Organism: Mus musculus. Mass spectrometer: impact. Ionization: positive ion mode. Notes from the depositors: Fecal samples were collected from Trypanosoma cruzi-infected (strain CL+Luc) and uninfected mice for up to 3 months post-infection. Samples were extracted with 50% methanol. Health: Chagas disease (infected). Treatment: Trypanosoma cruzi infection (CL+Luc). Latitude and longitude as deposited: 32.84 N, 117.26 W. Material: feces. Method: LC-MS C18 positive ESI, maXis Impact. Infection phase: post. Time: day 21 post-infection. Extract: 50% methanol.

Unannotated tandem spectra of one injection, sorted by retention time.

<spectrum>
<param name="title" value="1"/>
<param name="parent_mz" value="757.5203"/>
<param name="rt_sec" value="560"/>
<mass>117.0945 175.1364 186.1274 389.2529 447.2954 505.3360 563.3763 621.4193 679.4610 757.5203</mass>
<y>12 9 7 9 13 13 11 9 8 100</y>
</spectrum>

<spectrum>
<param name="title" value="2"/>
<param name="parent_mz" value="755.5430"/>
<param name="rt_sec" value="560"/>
<mass>115.0794 117.0949 175.1365 233.1779 389.2525 447.2934 505.3366 563.3766 621.4220 679.4594</mass>
<y>51 100 94 50 74 85 90 71 63 59</y>
</spectrum>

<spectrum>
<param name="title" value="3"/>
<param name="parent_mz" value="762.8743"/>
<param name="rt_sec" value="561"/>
<mass>117.0952 175.1364 389.2508 447.2942 467.3108 525.3514 679.4597 737.5031 759.0252 759.5221</mass>
<y>100 83 69 87 90 72 71 68 99 89</y>
</spectrum>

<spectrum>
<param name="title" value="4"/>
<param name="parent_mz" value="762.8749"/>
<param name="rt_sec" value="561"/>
<mass>117.0951 389.2524 447.2935 467.3126 505.3364 621.4203 679.4597 737.5043 759.0255 759.5289</mass>
<y>100 76 89 81 75 81 75 85 79 87</y>
</spectrum>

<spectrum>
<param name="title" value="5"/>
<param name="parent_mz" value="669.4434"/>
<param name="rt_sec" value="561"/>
<mass>87.0486 117.0949 175.1375 389.2516 447.2919 505.3412 563.3792 621.4172 667.4083 669.4429</mass>
<y>14 18 14 13 20 13 12 11 11 100</y>
</spectrum>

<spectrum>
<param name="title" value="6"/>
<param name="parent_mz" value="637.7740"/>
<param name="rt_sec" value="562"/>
<mass>99.0846 117.0938 133.0906 157.1250 447.2914 634.7526 635.0857 635.4171 635.6665 635.9160</mass>
<y>46 66 59 46 43 89 46 87 100 49</y>
</spectrum>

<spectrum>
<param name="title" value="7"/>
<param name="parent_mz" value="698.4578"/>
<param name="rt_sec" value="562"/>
<mass>87.0479 117.0946 133.0896 175.1358 447.2966 695.9698 696.2191 696.4688 696.7493 698.4567</mass>
<y>15 11 7 7 7 14 15 16 9 100</y>
</spectrum>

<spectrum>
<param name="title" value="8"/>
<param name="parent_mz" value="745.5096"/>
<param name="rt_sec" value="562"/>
<mass>99.0847 115.0796 117.0948 175.1369 233.1773 389.2547 447.2946 505.3366 563.3800 745.5134</mass>
<y>40 41 96 100 39 49 62 51 52 56</y>
</spectrum>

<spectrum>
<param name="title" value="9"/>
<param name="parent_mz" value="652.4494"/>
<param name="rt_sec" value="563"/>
<mass>117.0955 175.1378 389.2523 447.2939 505.3334 563.3806 621.4172 649.0886 649.4307 649.7645</mass>
<y>90 52 65 80 69 56 48 49 100 50</y>
</spectrum>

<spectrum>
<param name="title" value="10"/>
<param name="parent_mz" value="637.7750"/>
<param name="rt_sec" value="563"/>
<mass>117.0944 175.1357 389.2520 447.2951 505.3330 634.7554 635.0910 635.4166 635.6653 635.9147</mass>
<y>100 64 90 100 74 98 71 88 99 68</y>
</spectrum>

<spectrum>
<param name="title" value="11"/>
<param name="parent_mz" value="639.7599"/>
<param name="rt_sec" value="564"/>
<mass>117.0951 133.0898 175.1359 389.2516 447.2970 505.3357 637.4355 637.6821 637.9364 639.7599</mass>
<y>10 8 7 8 10 13 15 15 10 100</y>
</spectrum>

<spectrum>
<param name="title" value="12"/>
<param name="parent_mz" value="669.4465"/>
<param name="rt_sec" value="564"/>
<mass>87.0484 117.0945 175.1359 389.2532 447.2934 505.3335 667.0737 667.4142 667.7480 669.4440</mass>
<y>11 22 14 17 16 12 10 15 10 100</y>
</spectrum>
